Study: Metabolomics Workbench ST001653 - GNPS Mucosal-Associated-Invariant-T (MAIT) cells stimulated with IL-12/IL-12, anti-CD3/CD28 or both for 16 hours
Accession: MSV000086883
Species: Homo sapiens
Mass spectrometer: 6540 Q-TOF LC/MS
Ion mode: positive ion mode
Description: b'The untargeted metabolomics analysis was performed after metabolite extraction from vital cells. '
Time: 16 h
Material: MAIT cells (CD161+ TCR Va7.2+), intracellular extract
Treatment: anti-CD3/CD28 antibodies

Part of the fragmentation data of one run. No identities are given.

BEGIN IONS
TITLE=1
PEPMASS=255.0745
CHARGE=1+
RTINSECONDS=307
252.8252 22
236.8980 4
236.8487 31
198.9934 3
198.9778 7
198.9313 100
197.1087 20
172.0892 14
159.1216 3
154.1276 3
154.0354 47
140.9108 38
131.9500 5
130.9767 14
125.0421 37
117.0612 10
100.9546 33
84.9596 27
81.1071 2
81.0701 51
END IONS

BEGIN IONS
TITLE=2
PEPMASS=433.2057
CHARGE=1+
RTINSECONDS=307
433.2066 41
416.0931 24
305.2301 5
305.1852 40
264.7764 5
250.3025 87
224.8275 31
178.2081 5
155.0675 100
130.0804 15
END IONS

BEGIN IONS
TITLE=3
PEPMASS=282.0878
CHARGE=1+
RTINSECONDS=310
282.0881 82
224.9117 7
218.1262 13
213.0443 31
212.1012 3
212.0490 50
211.2396 4
211.1954 3
211.1737 11
211.0966 4
211.0488 100
199.0505 61
185.1718 2
185.1022 43
149.9285 8
115.9564 29
110.0261 11
109.9653 27
97.1059 4
97.0873 8
97.0636 63
96.9742 21
84.9958 5
84.9828 14
84.9577 83
72.0820 6
END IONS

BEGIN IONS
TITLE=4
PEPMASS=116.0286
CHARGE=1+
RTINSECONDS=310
90.9035 31
85.9673 12
82.9888 11
75.0253 100
75.0011 58
72.9866 32
60.9859 94
END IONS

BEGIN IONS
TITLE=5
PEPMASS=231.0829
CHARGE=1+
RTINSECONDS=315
231.0835 100
189.0411 14
182.9619 4
175.9170 5
173.1353 1
173.0781 23
159.9840 12
150.9357 3
150.9114 14
147.9666 2
147.9273 19
145.1656 1
145.1276 2
145.0159 13
117.0581 1
117.0117 16
112.9130 1
112.8987 4
101.0465 2
100.9907 40
85.0262 15
84.9582 14
61.0036 2
60.9856 14
END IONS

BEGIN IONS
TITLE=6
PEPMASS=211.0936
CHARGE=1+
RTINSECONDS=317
197.0057 3
196.9819 4
196.9070 100
194.8848 4
194.8593 7
194.8221 62
181.0661 3
180.9879 51
138.9619 44
130.9126 10
128.9876 27
122.9669 73
114.1028 10
96.9591 26
93.0036 2
92.9657 53
89.1080 3
89.0921 3
89.0588 81
86.0978 46
85.0008 6
84.9867 5
84.9599 73
81.9358 8
END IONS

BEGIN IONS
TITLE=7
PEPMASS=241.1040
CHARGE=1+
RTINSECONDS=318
241.1010 100
212.8969 27
172.8582 70
151.0977 5
151.0580 72
137.1679 9
108.9994 25
106.9214 48
74.9315 67
END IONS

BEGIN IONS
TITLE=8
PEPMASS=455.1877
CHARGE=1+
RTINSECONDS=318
455.1813 75
403.0612 9
402.8247 59
393.4041 5
378.8623 22
361.8872 10
361.8206 100
359.8133 42
336.8145 45
283.1169 44
248.0724 91
END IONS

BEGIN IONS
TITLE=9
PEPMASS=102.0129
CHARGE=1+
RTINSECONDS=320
82.8857 2
78.9959 19
68.9247 15
61.0196 5
60.9866 100
END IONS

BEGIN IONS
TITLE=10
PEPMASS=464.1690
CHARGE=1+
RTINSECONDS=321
446.1473 10
395.1451 10
391.1583 5
389.2814 3
379.2407 34
377.9803 16
369.1316 4
341.1984 3
336.2320 2
336.1286 28
325.9013 33
308.0851 24
251.2124 3
251.1425 43
248.1955 5
233.0606 28
225.0602 11
216.8891 21
179.0733 7
179.0456 39
170.0245 27
162.0160 15
153.0338 35
139.1389 5
139.0745 100
118.0336 23
97.0956 3
97.0635 30
97.0268 25
80.9616 3
80.9450 11
79.0942 4
79.0527 59
76.0589 4
76.0210 34
END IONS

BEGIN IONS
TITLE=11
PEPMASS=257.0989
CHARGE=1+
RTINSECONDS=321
241.1041 2
241.0620 39
221.2128 4
221.1923 12
200.9367 2
200.8547 64
198.9259 72
195.1103 33
194.9068 42
186.1640 5
185.8513 35
177.9527 2
177.9156 4
177.8762 30
165.0476 4
164.9959 59
153.8880 4
148.1456 6
148.0956 81
138.0617 5
137.9985 100
129.9111 7
129.8785 72
128.9184 5
128.8707 53
110.8558 3
102.0106 11
64.8949 4
END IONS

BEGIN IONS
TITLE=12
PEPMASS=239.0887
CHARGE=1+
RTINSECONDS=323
213.8824 25
199.7949 21
193.0203 2
172.9220 4
172.9041 3
172.8627 88
159.9696 4
159.9520 10
153.9074 16
149.9046 34
98.1096 13
96.9670 26
95.0574 30
92.8991 14
85.0069 5
84.9597 100
76.9283 30
END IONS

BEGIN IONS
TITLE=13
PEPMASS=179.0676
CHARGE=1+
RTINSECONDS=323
150.0650 8
141.1612 5
140.0308 3
140.0142 3
139.9630 57
139.0322 3
139.0073 6
138.9637 100
138.9393 6
124.1095 20
122.9479 17
122.0967 10
121.1356 14
120.9868 9
120.9540 79
117.0878 3
117.0772 2
117.0367 47
106.1041 13
96.9688 7
95.9724 60
94.9619 11
94.0629 3
84.9593 11
END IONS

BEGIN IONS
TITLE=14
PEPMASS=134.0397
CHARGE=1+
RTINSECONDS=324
119.0727 7
107.0652 8
93.0610 3
93.0214 4
92.8984 40
91.1093 3
91.0910 3
91.0528 51
88.9905 24
86.0524 3
86.0168 46
84.9764 4
84.9577 22
80.0500 27
75.0005 36
72.9352 19
69.9481 41
61.0142 3
60.9863 100
END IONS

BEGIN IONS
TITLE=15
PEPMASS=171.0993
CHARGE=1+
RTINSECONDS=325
164.9039 7
141.1074 4
130.9409 3
128.0778 11
124.9644 13
122.9231 9
116.0156 6
113.9620 4
113.1129 2
112.9550 9
107.1116 4
104.9897 4
104.9601 29
101.9395 20
100.9323 13
97.9660 18
97.1152 7
96.9860 5
96.9606 48
92.0840 3
90.9025 100
90.0564 6
89.9067 23
88.9529 15
88.0109 11
86.9516 13
76.9712 7
74.9495 7
73.9459 19
72.9373 11
71.9299 25
67.9343 7
65.9530 2
END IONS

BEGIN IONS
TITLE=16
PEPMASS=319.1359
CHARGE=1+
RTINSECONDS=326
319.1342 100
316.9343 7
288.1559 8
258.9277 11
257.7405 9
257.0413 7
247.0655 3
236.8617 3
236.8301 14
223.2790 2
218.0240 3
203.0265 2
202.9974 3
202.9529 33
187.1939 2
187.1654 6
187.1397 38
178.0611 10
175.9774 14
152.0552 37
142.0036 2
141.9527 51
136.0578 15
132.9651 2
132.9510 3
132.9008 44
113.0444 3
END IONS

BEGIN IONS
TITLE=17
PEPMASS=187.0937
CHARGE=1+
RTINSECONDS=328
178.8970 29
131.0246 4
130.9070 9
127.8462 3
112.9909 23
109.0830 4
109.0621 24
101.9626 35
100.9569 100
98.9597 26
92.9018 70
60.9376 68
END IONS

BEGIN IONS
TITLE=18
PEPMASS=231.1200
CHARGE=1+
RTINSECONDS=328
231.1194 100
214.8700 52
213.0129 7
212.9477 82
198.0281 35
157.0044 5
156.9506 90
145.0167 68
142.9668 3
142.9372 32
125.9578 10
114.9005 7
112.8984 6
98.9885 3
98.9600 83
96.0597 21
85.0267 52
84.9582 54
END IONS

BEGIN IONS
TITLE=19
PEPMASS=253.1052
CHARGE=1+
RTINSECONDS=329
234.7663 19
196.1129 5
196.0644 53
195.1179 42
156.9940 44
143.0654 6
140.9628 4
140.9380 16
140.9146 72
131.0384 5
131.0128 9
130.9781 100
126.1486 3
126.0981 57
113.9630 82
83.0462 3
82.9432 75
61.9569 30
END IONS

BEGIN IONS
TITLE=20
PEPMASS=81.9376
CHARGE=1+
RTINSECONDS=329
81.9365 56
76.5378 3
76.4874 100
71.6164 8
69.6696 9
65.9657 56
END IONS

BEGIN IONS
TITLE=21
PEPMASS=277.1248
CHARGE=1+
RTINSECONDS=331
277.1231 86
245.8924 42
236.8636 13
236.8445 45
217.8542 39
216.0969 6
216.0306 91
210.0790 20
194.8421 100
191.8566 12
176.0697 67
165.8979 12
159.9785 35
154.8799 11
147.8692 14
145.0178 43
137.9282 45
137.0001 24
135.0007 4
134.9413 91
129.0764 4
129.0529 24
95.0484 56
END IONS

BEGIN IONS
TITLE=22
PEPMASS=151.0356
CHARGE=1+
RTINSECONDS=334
136.0708 6
136.0394 74
132.9929 20
119.9905 7
104.9836 5
104.9567 67
94.9787 2
93.0567 30
91.0533 56
70.9404 6
69.0224 3
69.0067 10
68.9822 98
67.9458 49
66.0548 3
66.0193 100
62.8902 16
END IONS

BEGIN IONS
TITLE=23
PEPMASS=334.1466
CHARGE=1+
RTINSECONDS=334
334.1512 5
317.1375 35
285.2459 10
284.8843 39
277.2725 17
274.8706 5
254.8609 7
254.8193 67
203.0627 8
198.9635 12
178.1157 27
169.0137 100
140.0013 18
112.0939 5
112.0498 72
END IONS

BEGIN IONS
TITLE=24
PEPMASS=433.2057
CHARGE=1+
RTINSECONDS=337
396.7535 17
391.1715 10
389.8676 9
356.9491 48
356.7863 17
314.3877 2
301.3651 6
203.0291 28
173.1599 5
155.1271 5
155.0707 100
92.0634 10
80.9731 4
80.9478 37
END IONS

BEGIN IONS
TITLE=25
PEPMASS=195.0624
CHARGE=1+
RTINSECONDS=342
186.0438 3
181.0629 25
178.9953 20
166.9564 6
151.1349 2
150.9565 3
150.9405 8
150.9152 38
149.1454 4
149.1137 44
139.1225 4
133.9124 53
125.0238 4
124.9633 100
120.9537 37
109.0770 21
108.9596 32
106.0736 6
90.9761 23
86.0993 2
86.0924 2
86.0598 27
84.9965 4
84.9594 68
73.9965 7
73.0627 2
73.0252 31
END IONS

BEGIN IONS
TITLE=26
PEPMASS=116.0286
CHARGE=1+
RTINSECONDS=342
91.0995 3
80.9621 24
74.9388 34
73.1069 3
73.0829 30
73.0360 4
72.9861 100
60.9874 20
END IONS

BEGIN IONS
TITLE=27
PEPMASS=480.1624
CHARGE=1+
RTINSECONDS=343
426.7081 49
388.7875 9
388.7509 47
379.7536 25
367.9630 39
361.9313 6
357.9845 62
301.1739 17
292.2572 3
292.1575 37
233.1220 4
233.0517 73
231.0415 100
END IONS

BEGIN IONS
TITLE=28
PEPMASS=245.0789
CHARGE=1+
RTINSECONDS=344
197.9516 57
195.0480 19
188.9975 3
188.9561 5
188.9031 83
162.9032 29
138.0643 6
138.0186 79
128.9906 4
128.9601 42
126.9359 45
116.1147 5
116.0687 100
113.9039 33
112.8837 18
109.0479 31
104.0197 4
100.9937 7
100.9673 52
96.0802 23
84.9573 20
76.9260 70
END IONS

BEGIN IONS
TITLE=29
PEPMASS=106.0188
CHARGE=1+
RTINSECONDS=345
93.0633 8
93.0422 51
81.0325 71
80.9835 6
80.9409 89
80.0480 100
67.9696 3
67.9351 76
65.9982 20
65.0414 9
END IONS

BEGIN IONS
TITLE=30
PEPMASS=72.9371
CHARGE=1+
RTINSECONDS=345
60.6615 100
END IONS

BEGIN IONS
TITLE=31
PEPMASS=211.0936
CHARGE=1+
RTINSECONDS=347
211.0913 64
195.0980 29
186.0960 3
180.8650 46
176.9413 4
176.9200 17
176.8983 63
151.1803 6
138.9633 93
138.9010 18
132.9609 39
113.9624 36
105.0308 39
104.9578 15
101.0256 3
100.9716 82
98.9735 8
96.9944 54
95.0189 9
94.9975 50
93.1119 22
82.9522 100
END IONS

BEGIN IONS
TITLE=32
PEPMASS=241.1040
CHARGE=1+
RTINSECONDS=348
241.1033 35
231.1065 6
223.0921 19
202.9191 3
202.8541 54
179.7927 23
176.9507 6
173.8611 9
172.8633 10
153.0459 19
152.0706 2
151.1023 22
141.1740 15
141.0625 33
139.8801 28
137.0060 37
111.0877 19
88.9815 100
81.0679 37
END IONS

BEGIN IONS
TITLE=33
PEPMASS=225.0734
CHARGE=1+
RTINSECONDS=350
176.1310 16
173.1380 2
173.1034 26
167.0246 3
167.0122 5
166.9559 34
156.8839 24
156.8670 25
153.9765 3
153.9108 84
136.9968 3
136.9291 58
130.9784 58
114.9447 21
112.0461 9
112.0131 13
111.9851 100
95.1271 4
95.0831 50
92.0582 3
77.0529 7
77.0173 67
72.9345 29
70.9848 4
70.9581 62
64.9005 6
END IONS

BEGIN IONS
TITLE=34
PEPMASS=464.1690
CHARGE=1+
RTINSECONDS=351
447.1615 12
429.2037 14
410.8579 10
408.8094 11
391.8557 12
389.1909 6
389.1332 84
386.7021 33
371.7886 49
368.0866 8
362.7420 46
354.7356 7
349.8818 13
348.8282 6
347.3350 7
345.1923 16
342.8006 19
303.7863 12
296.8553 69
291.9005 21
277.0272 39
267.3256 24
266.0034 6
257.0918 53
250.9201 7
250.2350 12
238.8702 18
217.0460 59
203.0479 17
179.9324 63
160.9084 28
151.1263 8
139.0741 58
111.0434 12
76.0512 7
76.0218 100
END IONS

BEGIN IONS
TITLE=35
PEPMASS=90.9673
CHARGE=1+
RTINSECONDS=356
90.9654 100
63.9427 24
END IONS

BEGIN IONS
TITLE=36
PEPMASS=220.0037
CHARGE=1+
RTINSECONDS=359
180.9736 33
178.9777 51
176.9881 14
159.1348 7
150.9723 11
148.9649 14
146.9909 13
137.0082 12
136.9443 19
135.0169 3
134.9499 86
133.1637 4
132.9834 4
132.9625 23
130.9914 37
128.9839 6
120.9670 10
119.0188 3
118.9737 100
116.9835 24
116.9502 9
114.9522 15
100.9865 7
98.9753 7
94.9585 18
93.0456 4
90.9667 71
86.9943 15
84.9600 8
75.0232 20
74.9891 20
69.0199 22
68.9796 9
67.0527 20
61.0092 9
60.9879 15
END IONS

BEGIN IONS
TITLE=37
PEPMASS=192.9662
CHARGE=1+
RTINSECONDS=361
177.1046 7
136.1279 2
136.0859 11
132.9593 4
132.9374 5
125.0268 11
116.9672 100
116.9470 13
115.0149 2
114.9606 49
114.9514 79
104.9124 19
98.9606 14
96.9420 12
94.0401 15
92.9655 10
84.9732 2
84.9415 27
84.0789 11
82.9783 7
74.0534 2
72.9414 22
69.0167 4
END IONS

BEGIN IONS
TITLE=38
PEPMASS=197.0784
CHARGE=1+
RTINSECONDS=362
185.8995 8
180.0975 10
178.0229 7
175.2132 5
151.9509 26
150.9967 29
140.9917 3
140.9406 71
134.9974 4
134.9494 52
128.9610 8
122.9997 3
122.9707 39
122.9303 14
119.0164 5
118.9749 100
112.0054 16
80.9480 8
74.9303 3
61.0010 12
60.9866 52
END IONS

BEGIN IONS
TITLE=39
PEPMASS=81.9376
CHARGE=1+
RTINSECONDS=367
81.9366 100
78.4335 17
77.1450 13
75.6980 39
65.9978 5
65.9659 61
END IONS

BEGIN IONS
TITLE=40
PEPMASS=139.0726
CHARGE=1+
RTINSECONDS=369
124.0894 3
124.0717 12
121.0415 16
100.9312 11
99.9688 2
99.9334 14
98.9596 13
98.9373 14
98.0946 6
97.9688 100
96.9695 4
95.9714 27
92.9640 17
85.9912 2
83.9636 2
83.9304 22
80.9897 3
80.9625 20
78.9658 13
72.9361 14
68.9382 5
67.9497 3
67.9330 19
END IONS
